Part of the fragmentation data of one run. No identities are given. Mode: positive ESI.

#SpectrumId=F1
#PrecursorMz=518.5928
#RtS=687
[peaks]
109.101,329; 181.139,368; 195.154,565; 277.270,486; 293.226,565; 335.324,335; 429.420,414; 447.437,375
451.388,999; 452.397,473; 515.530,420; 515.609,776; 516.469,401; 516.528,381; 516.575,526; 516.602,821
516.664,552; 518.593,545
END

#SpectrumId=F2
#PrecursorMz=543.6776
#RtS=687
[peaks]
54.954,306; 139.154,331; 227.021,487; 245.184,246; 257.114,266; 276.210,241; 293.261,266; 304.263,246
309.132,266; 365.258,276; 373.414,371; 391.321,266; 405.376,407; 481.551,356; 527.600,351; 540.512,241
541.557,397; 541.661,999
END

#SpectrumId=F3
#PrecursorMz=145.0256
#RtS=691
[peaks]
103.056,179; 103.984,313; 104.013,75; 104.056,60; 105.983,502; 120.112,80; 122.000,999; 123.999,174
131.091,229; 132.000,398; 132.105,224; 132.994,89; 133.994,408
END

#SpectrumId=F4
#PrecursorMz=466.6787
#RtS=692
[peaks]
111.071,494; 139.152,483; 145.060,572; 155.056,584; 163.119,516; 163.192,494; 169.145,584; 201.105,483
220.166,505; 243.196,539; 265.037,572; 289.227,550; 358.253,505; 391.287,505; 401.431,639; 463.484,494
464.329,516; 464.441,999
END

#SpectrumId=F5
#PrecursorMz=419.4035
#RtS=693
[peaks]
98.131,199; 161.145,163; 183.117,177; 193.147,264; 203.132,177; 205.174,170; 218.108,177; 278.273,203
279.207,170; 285.172,166; 291.251,232; 300.892,177; 347.292,170; 371.354,192; 417.395,391; 417.437,380
417.465,166; 419.406,999
END

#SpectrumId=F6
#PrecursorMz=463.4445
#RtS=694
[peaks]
193.163,338; 215.152,359; 227.025,436; 251.251,471; 295.208,366; 339.260,415; 363.285,471; 373.423,345
373.463,373; 378.321,352; 401.437,415; 403.349,710; 443.489,675; 445.349,492; 460.519,366; 461.420,746
461.478,999; 461.518,654
END

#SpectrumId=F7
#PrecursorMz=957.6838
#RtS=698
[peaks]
159.009,329; 227.016,999; 291.206,282; 291.242,520; 291.314,479; 293.223,738; 293.259,764; 293.297,253
294.224,223; 295.027,585; 295.201,200; 295.238,835; 296.246,232; 296.289,182; 299.258,267; 299.305,197
421.009,182; 685.636,452
END

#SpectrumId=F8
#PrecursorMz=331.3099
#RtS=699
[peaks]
95.119,82; 108.119,102; 131.104,86; 151.121,104; 179.126,75; 185.166,95; 191.822,100; 220.164,91
231.210,77; 240.200,93; 252.840,77; 254.225,75; 263.206,100; 314.334,79; 316.236,93; 316.360,89
329.297,161; 331.307,999
END

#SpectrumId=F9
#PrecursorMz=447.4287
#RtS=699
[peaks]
63.061,63; 165.137,65; 181.042,66; 203.121,63; 261.226,111; 275.203,62; 291.243,74; 293.275,62
305.195,62; 318.349,67; 399.354,89; 413.398,62; 429.423,74; 444.493,65; 445.407,92; 445.456,96
445.497,250; 447.424,999
END

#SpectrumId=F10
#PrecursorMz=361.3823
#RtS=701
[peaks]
91.004,464; 119.115,360; 141.130,328; 153.135,336; 159.011,999; 208.176,400; 217.107,416; 221.142,360
225.196,408; 227.015,360; 235.152,392; 305.341,344; 317.262,519; 324.158,392; 330.297,320; 343.308,392
359.321,400; 361.382,431
END

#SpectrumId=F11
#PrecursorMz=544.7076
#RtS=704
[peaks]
136.092,521; 205.078,489; 207.204,521; 209.191,521; 227.016,999; 273.219,478; 356.277,669; 415.468,712
417.497,489; 483.051,606; 483.526,500; 485.525,617; 487.339,542; 541.661,510; 541.678,553; 542.699,637
542.730,500; 543.015,489
END

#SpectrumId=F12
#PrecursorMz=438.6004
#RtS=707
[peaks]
123.073,569; 123.160,625; 137.142,999; 154.202,583; 164.160,610; 166.176,652; 214.273,860; 219.166,597
237.188,625; 265.265,583; 305.187,736; 307.249,597; 313.173,777; 323.357,708; 334.319,625; 371.278,625
375.339,638; 390.274,666
END

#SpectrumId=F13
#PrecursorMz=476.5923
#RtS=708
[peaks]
135.051,530; 135.167,520; 207.120,500; 207.169,612; 208.771,510; 225.240,744; 249.257,520; 287.303,602
352.425,999; 387.432,836; 403.362,479; 429.406,693; 433.317,489; 455.419,775; 457.456,581; 460.467,500
474.489,602; 474.547,785
END

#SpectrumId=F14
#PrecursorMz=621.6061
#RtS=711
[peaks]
159.005,412; 197.143,404; 199.015,380; 201.005,476; 216.982,404; 223.232,420; 227.018,539; 265.228,396
318.314,389; 333.268,396; 455.659,380; 470.396,491; 520.734,738; 521.773,476; 561.628,420; 619.587,999
619.617,682; 621.607,833
END

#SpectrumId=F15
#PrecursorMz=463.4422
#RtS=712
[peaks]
111.081,361; 197.185,354; 207.199,316; 209.145,354; 221.182,387; 223.161,541; 225.212,322; 297.323,400
314.210,354; 343.299,335; 347.268,586; 401.432,470; 430.398,387; 461.424,999; 461.436,561; 461.453,909
461.466,567; 461.506,979
END

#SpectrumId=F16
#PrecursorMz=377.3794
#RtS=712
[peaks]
106.099,336; 107.999,336; 124.907,320; 169.100,366; 173.072,374; 176.007,336; 192.172,313; 193.146,610
201.109,427; 203.175,313; 205.229,458; 259.214,534; 299.993,336; 318.664,336; 319.291,336; 359.349,359
375.349,999; 377.385,572
END

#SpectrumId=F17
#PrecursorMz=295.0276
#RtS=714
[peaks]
91.004,391; 121.097,161; 122.133,172; 125.094,154; 151.197,176; 159.012,999; 160.186,172; 167.112,176
191.163,168; 203.169,271; 209.182,154; 227.020,274; 235.201,446; 237.181,150; 247.230,183; 277.261,157
293.225,230; 293.266,230
END

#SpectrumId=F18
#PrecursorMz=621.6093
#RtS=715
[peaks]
119.005,139; 183.098,142; 189.145,145; 191.201,142; 227.017,326; 255.189,139; 275.284,142; 310.308,156
325.274,165; 336.290,156; 412.389,139; 451.403,148; 520.728,292; 558.514,142; 585.085,159; 619.569,258
619.593,335; 621.602,999
END

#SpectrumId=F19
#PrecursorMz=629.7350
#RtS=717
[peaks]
195.118,182; 227.020,467; 305.298,182; 343.361,178; 416.893,185; 417.499,182; 431.047,214; 467.321,189
491.578,203; 516.674,207; 563.023,218; 563.491,196; 626.617,260; 626.785,232; 627.603,207; 627.676,389
627.796,999; 629.734,442
END

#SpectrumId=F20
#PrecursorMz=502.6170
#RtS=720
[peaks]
126.092,274; 161.065,291; 193.142,302; 219.194,489; 232.125,274; 261.233,274; 327.275,285; 343.273,291
352.421,812; 353.425,439; 417.428,280; 444.488,401; 456.311,329; 470.568,346; 493.685,280; 499.524,329
500.527,472; 500.664,999
END

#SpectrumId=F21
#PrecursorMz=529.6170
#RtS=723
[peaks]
138.829,372; 159.004,344; 159.022,303; 235.225,310; 257.153,303; 261.239,317; 319.268,303; 325.138,303
359.279,310; 376.434,510; 399.834,337; 403.312,331; 427.417,358; 470.525,310; 473.514,455; 496.436,351
526.743,537; 527.575,999
END

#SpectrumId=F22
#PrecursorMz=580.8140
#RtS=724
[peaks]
159.008,464; 227.010,767; 242.980,777; 243.094,565; 257.136,495; 263.333,474; 277.250,505; 309.005,545
339.277,464; 349.334,505; 387.331,555; 449.516,495; 492.684,999; 510.678,464; 510.710,545; 515.434,535
578.565,716; 578.752,909
END

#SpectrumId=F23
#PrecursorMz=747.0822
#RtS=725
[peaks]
153.091,365; 182.178,430; 201.181,455; 213.158,398; 227.011,885; 257.145,414; 274.956,422; 275.115,365
277.202,365; 380.012,406; 381.826,463; 522.740,999; 531.605,398; 563.563,430; 649.626,406; 670.119,398
731.856,373; 744.753,609
END

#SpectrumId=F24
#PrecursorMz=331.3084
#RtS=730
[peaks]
107.111,518; 123.116,962; 135.039,703; 135.139,666; 137.131,703; 177.178,685; 183.119,722; 184.163,685
212.168,852; 247.223,685; 260.285,999; 274.191,648; 275.236,611; 288.303,740; 293.258,537; 301.268,869
326.846,500; 329.281,833
END

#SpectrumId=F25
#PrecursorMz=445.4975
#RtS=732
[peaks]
111.112,173; 121.137,181; 159.004,260; 175.079,212; 203.209,208; 243.127,193; 263.253,177; 266.015,181
303.305,185; 333.246,189; 347.390,338; 361.297,193; 367.441,189; 385.311,201; 399.359,185; 429.399,177
443.435,212; 445.491,999
END

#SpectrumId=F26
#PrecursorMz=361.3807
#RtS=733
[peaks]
84.916,359; 102.982,359; 108.003,461; 123.114,580; 153.093,418; 159.011,999; 179.113,427; 191.128,333
203.127,401; 227.019,478; 249.245,350; 258.157,333; 276.271,393; 292.335,418; 297.013,461; 304.239,350
358.354,350; 359.309,341
END

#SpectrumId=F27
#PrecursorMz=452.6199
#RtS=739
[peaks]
144.173,190; 151.143,212; 159.002,212; 193.977,190; 200.255,259; 219.272,203; 228.288,999; 235.226,190
254.245,221; 258.327,190; 267.219,355; 281.082,208; 294.299,242; 362.365,199; 371.209,203; 379.348,208
385.265,225; 450.404,303
END

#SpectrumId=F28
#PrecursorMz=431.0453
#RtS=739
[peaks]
91.004,172; 112.106,119; 123.077,122; 159.002,999; 160.013,127; 177.019,163; 205.099,141; 223.151,149
227.010,199; 275.243,122; 331.248,141; 347.375,119; 372.345,130; 372.386,127; 387.310,188; 428.951,141
429.413,141; 429.447,136
END

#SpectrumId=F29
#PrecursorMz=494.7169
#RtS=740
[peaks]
159.008,859; 178.962,212; 205.177,224; 225.041,212; 227.014,999; 274.147,212; 305.344,216; 357.242,241
363.902,224; 365.316,233; 380.960,267; 427.103,216; 427.428,334; 451.185,245; 465.657,216; 492.438,279
492.463,233; 492.650,618
END

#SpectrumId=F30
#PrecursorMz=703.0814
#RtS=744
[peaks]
123.079,51; 159.009,120; 193.133,57; 227.017,999; 228.026,86; 249.183,53; 295.025,83; 363.034,363
391.372,52; 431.041,75; 451.385,79; 522.756,54; 551.488,49; 670.650,51; 670.686,65; 684.776,52
699.581,51; 699.699,81
END

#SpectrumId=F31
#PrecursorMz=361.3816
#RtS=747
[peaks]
119.006,510; 149.136,427; 159.008,999; 165.104,552; 166.966,489; 183.113,510; 205.146,416; 207.167,448
219.194,458; 223.116,406; 264.208,489; 271.226,437; 293.255,437; 301.268,416; 303.213,458; 303.296,448
313.302,427; 343.274,416
END

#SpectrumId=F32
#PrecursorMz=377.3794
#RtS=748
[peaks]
107.081,505; 123.072,563; 125.130,482; 193.137,895; 221.213,563; 231.201,494; 241.114,597; 259.236,505
264.246,505; 281.253,516; 289.270,551; 291.319,540; 303.286,494; 309.245,540; 313.203,551; 319.290,528
320.276,505; 375.356,999
END

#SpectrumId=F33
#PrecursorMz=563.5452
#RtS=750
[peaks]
121.135,108; 159.008,536; 205.110,108; 217.193,108; 227.020,999; 251.199,106; 289.154,165; 321.295,115
349.382,111; 351.225,111; 393.355,122; 503.570,124; 510.712,201; 531.654,106; 560.495,108; 561.536,425
561.612,251; 563.546,560
END

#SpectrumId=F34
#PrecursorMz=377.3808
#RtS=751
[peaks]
152.125,328; 163.205,369; 175.080,328; 175.104,377; 181.145,434; 188.125,328; 227.015,352; 235.203,401
275.212,369; 275.281,360; 276.289,319; 305.343,336; 307.210,328; 309.223,369; 323.250,352; 361.305,344
375.294,999; 375.366,737
END

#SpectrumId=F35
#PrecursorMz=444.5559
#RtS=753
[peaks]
91.001,105; 110.086,99; 124.150,97; 134.130,117; 148.117,115; 153.137,107; 159.004,97; 174.175,99
189.031,105; 192.191,999; 193.195,119; 220.232,226; 233.226,89; 319.243,91; 353.327,101; 363.331,97
425.043,95; 442.531,389
END

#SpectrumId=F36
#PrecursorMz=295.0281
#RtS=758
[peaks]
51.944,205; 91.003,136; 121.098,180; 136.903,209; 151.077,173; 159.010,999; 160.023,197; 163.165,177
181.140,201; 185.170,160; 223.172,233; 227.022,293; 235.154,225; 235.197,269; 247.240,144; 275.252,169
293.259,670; 293.301,269
END

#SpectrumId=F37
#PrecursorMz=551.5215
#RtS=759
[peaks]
123.077,232; 191.118,223; 194.107,228; 218.141,218; 222.193,223; 246.173,237; 261.102,316; 408.953,293
437.336,218; 464.662,367; 465.664,376; 492.695,492; 493.696,335; 500.603,228; 506.719,283; 547.912,223
549.512,381; 551.529,999
END

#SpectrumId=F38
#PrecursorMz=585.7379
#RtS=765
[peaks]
115.141,124; 177.010,107; 227.017,211; 247.267,104; 249.227,104; 268.337,107; 375.450,131; 451.401,218
474.465,111; 481.711,115; 529.602,129; 554.051,107; 581.108,118; 583.486,169; 583.604,269; 583.718,169
584.076,229; 585.740,999
END

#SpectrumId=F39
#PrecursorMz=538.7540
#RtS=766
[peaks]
147.139,331; 193.147,303; 194.144,257; 198.789,280; 201.018,251; 227.014,400; 273.254,308; 365.399,280
455.482,251; 464.665,297; 492.452,274; 492.693,382; 505.438,291; 520.731,417; 536.490,388; 536.740,965
536.769,999; 538.753,959
END

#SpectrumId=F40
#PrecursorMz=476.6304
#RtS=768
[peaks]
116.080,674; 121.094,636; 123.076,869; 215.164,623; 271.127,623; 309.322,714; 331.359,623; 365.252,674
413.244,740; 413.509,648; 417.496,661; 418.440,661; 419.364,661; 423.926,661; 429.480,648; 431.487,999
473.522,648; 474.538,869
END

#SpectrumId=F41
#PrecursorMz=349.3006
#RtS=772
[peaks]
117.106,343; 123.116,328; 149.066,336; 205.109,351; 221.259,304; 224.167,390; 231.162,320; 235.247,398
236.173,382; 237.181,336; 247.135,437; 265.131,304; 279.244,343; 306.272,304; 331.290,367; 347.279,289
347.321,367; 349.298,999
END

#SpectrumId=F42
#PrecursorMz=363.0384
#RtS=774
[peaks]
123.021,105; 158.942,101; 159.006,999; 205.176,229; 207.157,114; 226.820,98; 227.015,414; 229.055,103
233.186,114; 259.157,110; 266.209,117; 269.211,101; 303.293,119; 346.357,112; 352.863,107; 361.264,352
361.324,437; 361.372,663
END

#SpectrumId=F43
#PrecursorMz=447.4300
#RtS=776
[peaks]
123.123,337; 155.059,337; 189.040,317; 191.034,317; 222.150,317; 223.194,317; 251.191,317; 277.231,386
333.257,324; 333.342,379; 345.287,420; 379.251,317; 385.419,427; 387.333,420; 389.429,372; 445.368,999
445.415,730; 445.492,613
END

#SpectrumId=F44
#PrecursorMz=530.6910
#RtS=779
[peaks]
119.000,647; 121.022,844; 123.074,718; 207.124,690; 235.194,788; 277.222,844; 289.711,788; 324.265,929
335.285,704; 375.367,718; 377.319,788; 403.437,718; 435.890,647; 445.503,999; 463.423,844; 527.595,788
528.643,690; 528.709,732
END

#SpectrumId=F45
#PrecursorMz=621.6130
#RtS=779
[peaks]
111.066,340; 159.010,999; 161.068,346; 181.077,326; 195.153,313; 220.804,486; 227.013,939; 277.256,333
303.282,313; 309.233,399; 351.824,373; 480.878,313; 508.698,453; 508.718,326; 520.720,393; 551.507,446
619.560,513; 619.687,346
END

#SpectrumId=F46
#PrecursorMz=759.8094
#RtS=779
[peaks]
154.966,299; 227.015,999; 251.194,608; 257.208,282; 353.003,386; 363.042,299; 421.011,304; 422.047,282
422.992,386; 431.037,348; 432.386,331; 435.284,304; 447.351,348; 522.743,500; 523.762,342; 757.741,299
757.950,315; 759.800,928
END

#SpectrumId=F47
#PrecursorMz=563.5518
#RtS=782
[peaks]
62.039,79; 157.003,60; 159.012,307; 165.144,67; 207.160,65; 209.256,78; 227.021,999; 358.445,79
361.381,67; 363.037,111; 393.331,64; 503.529,64; 510.716,81; 515.491,83; 560.691,90; 561.485,120
561.547,101; 563.551,315
END

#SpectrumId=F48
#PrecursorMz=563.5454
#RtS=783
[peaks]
133.021,61; 159.008,359; 227.015,999; 228.014,74; 241.130,63; 249.180,61; 251.155,57; 315.073,63
352.317,57; 363.024,83; 423.373,55; 529.466,78; 560.547,76; 560.578,93; 560.748,57; 561.472,94
561.521,94; 562.035,64
END

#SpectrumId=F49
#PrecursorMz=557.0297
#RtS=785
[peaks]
117.127,201; 159.006,262; 216.985,454; 218.986,319; 226.980,192; 227.018,999; 282.262,266; 287.040,183
295.016,183; 309.253,196; 353.120,196; 360.297,183; 480.987,192; 485.591,205; 501.536,301; 554.531,532
554.891,183; 555.047,484
END

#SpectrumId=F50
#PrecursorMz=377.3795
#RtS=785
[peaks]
159.006,785; 185.166,714; 187.179,785; 207.152,999; 207.187,767; 213.175,767; 221.138,857; 221.179,714
235.195,660; 237.187,838; 245.191,857; 265.182,857; 267.232,678; 311.272,785; 319.285,910; 319.312,874
320.234,678; 359.316,732
END

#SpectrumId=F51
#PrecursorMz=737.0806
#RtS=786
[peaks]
216.995,257; 227.016,999; 228.031,237; 229.084,222; 229.192,212; 243.002,247; 295.022,227; 337.249,237
344.677,222; 363.029,328; 363.057,373; 431.041,343; 499.063,272; 522.745,278; 703.091,237; 706.679,222
717.680,222; 734.768,237
END

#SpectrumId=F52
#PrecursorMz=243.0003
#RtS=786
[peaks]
79.102,375; 96.063,437; 119.093,312; 137.144,937; 145.128,728; 174.169,728; 185.170,791; 188.058,603
188.121,437; 189.037,999; 195.155,770; 199.936,583; 226.186,541; 226.213,978; 241.228,874
END

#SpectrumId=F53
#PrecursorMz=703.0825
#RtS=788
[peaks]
159.013,89; 227.020,999; 228.023,51; 295.027,127; 363.038,303; 364.038,51; 431.046,157
END

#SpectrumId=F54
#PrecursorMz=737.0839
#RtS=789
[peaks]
159.012,323; 227.022,999; 229.060,168; 291.212,168; 295.028,308; 363.042,521; 431.048,366; 432.049,225
437.308,149; 499.047,210; 558.480,143; 567.068,204; 605.554,143; 635.065,308; 635.134,149; 702.717,143
703.079,204; 734.573,152
END

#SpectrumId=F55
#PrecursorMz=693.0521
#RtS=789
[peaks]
133.027,162; 147.160,175; 159.014,155; 185.126,145; 216.988,372; 227.017,999; 353.011,217; 354.205,158
363.045,162; 389.315,152; 421.015,249; 423.016,178; 424.344,168; 435.025,252; 479.003,175; 485.271,158
503.028,165; 523.808,155
END

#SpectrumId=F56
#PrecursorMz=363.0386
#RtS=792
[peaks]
91.003,237; 97.085,237; 108.118,211; 138.128,197; 159.011,999; 163.175,224; 177.151,188; 179.928,184
205.139,202; 222.945,202; 245.107,197; 261.263,184; 267.211,233; 277.270,206; 295.207,170; 303.198,188
318.203,179; 361.338,188
END

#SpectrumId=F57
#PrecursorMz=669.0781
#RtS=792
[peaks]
78.007,240; 126.128,200; 157.160,205; 163.173,200; 227.021,999; 228.029,205; 229.032,310; 242.217,280
295.282,195; 326.980,220; 327.267,235; 331.341,200; 363.026,215; 379.013,245; 436.372,205; 499.053,210
588.682,235; 598.551,210
END

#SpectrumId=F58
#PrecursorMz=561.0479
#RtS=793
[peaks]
131.153,117; 173.179,137; 197.156,125; 220.996,214; 227.022,179; 233.244,130; 237.188,122; 289.008,999
290.009,192; 291.007,117; 352.349,125; 362.354,130; 376.988,117; 425.028,169; 431.025,117; 483.518,122
494.726,115; 559.484,147
END

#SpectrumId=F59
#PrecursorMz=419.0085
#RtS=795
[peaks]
140.959,523; 145.096,725; 193.116,666; 197.089,511; 198.043,583; 214.979,523; 221.003,690; 233.000,999
246.033,630; 250.981,618; 284.270,547; 296.933,523; 349.125,511; 355.363,523; 358.417,630; 362.760,511
375.278,523; 417.420,690
END

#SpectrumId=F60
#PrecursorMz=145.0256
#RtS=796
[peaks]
103.990,436; 111.041,510; 122.006,542; 123.999,999; 129.096,584; 131.999,436; 133.999,914; 134.997,446
END

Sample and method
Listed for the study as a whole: Acropora, Porites
MS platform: maXis
Setting: Vostok island
Transect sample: E
Material: coral or algae tissue disc
Extract: 70% methanol
Method: maXis qTOF positive mode
Title: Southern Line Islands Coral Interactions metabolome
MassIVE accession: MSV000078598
